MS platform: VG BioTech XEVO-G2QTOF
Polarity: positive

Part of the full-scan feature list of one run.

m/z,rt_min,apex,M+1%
234.019,12.09,7.5e2,-
375.213,12.10,7.3e2,-
229.142,12.10,6.7e2,-
146.982,12.11,6.8e2,-
279.094,12.12,9.9e2,12
234.018,12.14,6.9e2,-
101.071,12.18,8.5e2,-
245.115,12.18,7.2e2,-
287.162,12.19,7.9e2,-
273.168,12.19,1.1e3,-
234.020,12.19,7.0e2,-
271.189,12.20,1.1e3,-
229.142,12.20,8.1e2,-
174.127,12.21,6.7e2,-
271.191,12.24,7.4e2,-
287.162,12.25,8.7e2,-
279.094,12.27,1.0e3,-
245.119,12.29,7.0e2,-
245.114,12.29,7.2e2,-
273.165,12.30,8.0e2,-
271.188,12.31,1.3e3,-
611.184,12.35,7.4e2,-
273.168,12.36,8.5e2,-
287.159,12.36,6.8e2,-
245.116,12.36,6.8e2,-
624.201,12.36,8.1e2,-
610.184,12.37,1.2e3,51
610.177,12.37,1.1e3,-
215.126,12.37,7.3e2,-
279.096,12.37,6.9e2,-
632.115,12.38,6.9e2,-
279.090,12.39,7.0e2,-
245.114,12.42,7.7e2,-
229.143,12.42,7.6e2,-
273.168,12.42,8.9e2,-
287.163,12.46,9.2e2,-
279.094,12.47,8.9e2,-
215.126,12.50,7.1e2,-
287.162,12.50,7.4e2,-
245.116,12.53,7.7e2,-
271.190,12.57,6.7e2,23
190.988,12.57,8.3e2,17
232.015,12.58,1.6e3,-
146.980,12.58,3.4e3,-
234.014,12.58,1.1e3,-
234.016,12.58,1.1e3,-
144.982,12.58,6.6e3,-
182.190,12.58,8.6e2,-
103.956,12.58,1.1e3,8
204.020,12.59,7.3e2,-
102.127,12.60,7.7e2,-
112.087,12.61,9.5e2,-
229.141,12.62,7.9e2,-
215.126,12.62,6.7e2,-
271.187,12.64,1.2e3,-
273.168,12.64,1.1e3,-
271.188,12.66,1.1e3,-
229.143,12.68,7.4e2,-
429.237,12.68,7.0e2,-
279.093,12.69,8.9e2,-
287.161,12.70,9.7e2,-
206.886,12.70,7.7e2,-
122.924,12.71,1.1e3,-
429.240,12.75,7.4e2,-
290.848,12.75,6.8e2,-
274.875,12.75,7.5e2,-
284.910,12.77,1.1e3,-
368.300,12.77,8.5e2,-
146.981,12.78,1.4e3,-
99.970,12.78,9.1e2,-
184.985,12.78,3.9e4,7
140.995,12.78,1.0e4,-
139.988,12.78,7.9e3,-
143.959,12.78,7.7e3,-
142.990,12.78,4.3e3,-
144.983,12.78,3.6e3,-
141.983,12.78,3.4e3,-
145.955,12.78,3.3e3,6
188.979,12.78,2.4e3,-
196.064,12.78,2.4e3,-
104.107,12.78,1.5e3,-
195.122,12.78,9.4e2,-
494.809,12.78,9.5e2,-
183.962,12.79,7.3e2,-
178.991,12.79,9.3e2,-
181.987,12.79,8.6e2,-
167.522,12.79,8.0e2,-
343.921,12.79,7.6e2,24
113.016,12.79,2.8e3,-
112.518,12.79,2.5e3,-
291.888,12.79,2.3e3,6
302.898,12.79,1.6e3,-
289.887,12.79,1.0e3,-
114.016,12.79,9.3e2,-
202.994,12.79,6.8e2,-
111.020,12.79,4.0e4,-
112.017,12.79,1.6e4,-
111.521,12.79,4.3e3,-
175.119,12.79,1.6e3,11
130.049,12.79,1.3e3,-
100.509,12.79,9.1e2,-
156.990,12.79,8.8e2,-
306.895,12.79,8.2e2,-
131.533,12.79,1.2e3,-
109.520,12.79,8.0e2,-
182.962,12.80,3.6e3,-
201.975,12.80,9.7e2,-
306.890,12.80,9.1e2,-
147.076,12.80,7.8e2,-
187.984,12.80,6.9e2,-
223.988,12.80,4.6e3,21
183.987,12.80,8.9e2,-
116.071,12.80,7.8e2,-
148.970,12.80,7.2e2,-
304.893,12.80,7.9e2,-
156.969,12.80,7.0e2,-
299.889,12.80,1.6e3,-
154.967,12.80,1.3e3,-
303.888,12.80,8.9e2,-
258.883,12.80,7.7e2,-
195.994,12.81,1.4e3,-
186.957,12.81,6.0e3,-
304.892,12.81,8.4e2,-
153.982,12.81,7.7e2,-
270.887,12.81,8.0e2,-
158.003,12.83,8.8e2,-
147.970,12.83,2.3e3,-
199.987,12.83,1.5e3,-
137.987,12.83,1.4e3,-
303.885,12.83,1.3e3,-
304.896,12.83,6.8e2,22
169.977,12.85,1.4e3,13
149.955,12.85,6.8e2,-
300.896,12.85,1.3e3,-
287.890,12.85,8.1e2,-
304.891,12.85,7.8e2,-
156.966,12.86,1.1e3,-
110.020,12.86,1.5e4,-
328.891,12.86,8.7e2,-
299.889,12.86,1.3e3,-
158.961,12.86,1.3e4,-
149.959,12.87,6.9e2,-
110.521,12.87,2.3e3,-
199.987,12.87,2.0e3,-
128.950,12.87,1.4e3,-
172.956,12.88,1.5e3,-
303.884,12.88,6.7e2,-
199.991,12.89,1.1e3,-
199.977,12.89,6.0e3,11
217.988,12.90,9.2e2,-
275.888,12.90,1.7e3,-
109.022,12.90,1.1e3,-
130.966,12.91,3.5e3,-
171.993,12.92,1.6e3,-
182.985,12.92,8.1e3,-
154.990,12.92,4.0e3,-
199.973,12.92,7.8e2,-
159.969,12.93,9.8e2,-
113.963,12.93,4.0e3,-
199.985,12.93,1.6e3,-
139.963,12.93,7.9e2,-
126.971,12.94,8.6e2,-
200.994,12.95,7.2e2,-
141.958,12.95,9.7e3,8
258.886,12.95,1.3e3,23
199.988,12.96,1.1e3,-
287.889,12.96,1.6e3,-
159.966,12.99,1.3e3,8
287.890,13.02,7.0e2,-
258.887,13.02,8.9e2,-
159.969,13.41,1.1e3,-
135.945,13.59,7.0e2,-
186.955,13.62,7.0e2,-
186.956,13.63,7.3e2,21
135.946,14.01,7.0e2,9
186.956,14.09,7.4e2,-
159.969,14.12,8.1e2,-
186.955,14.66,6.8e2,8
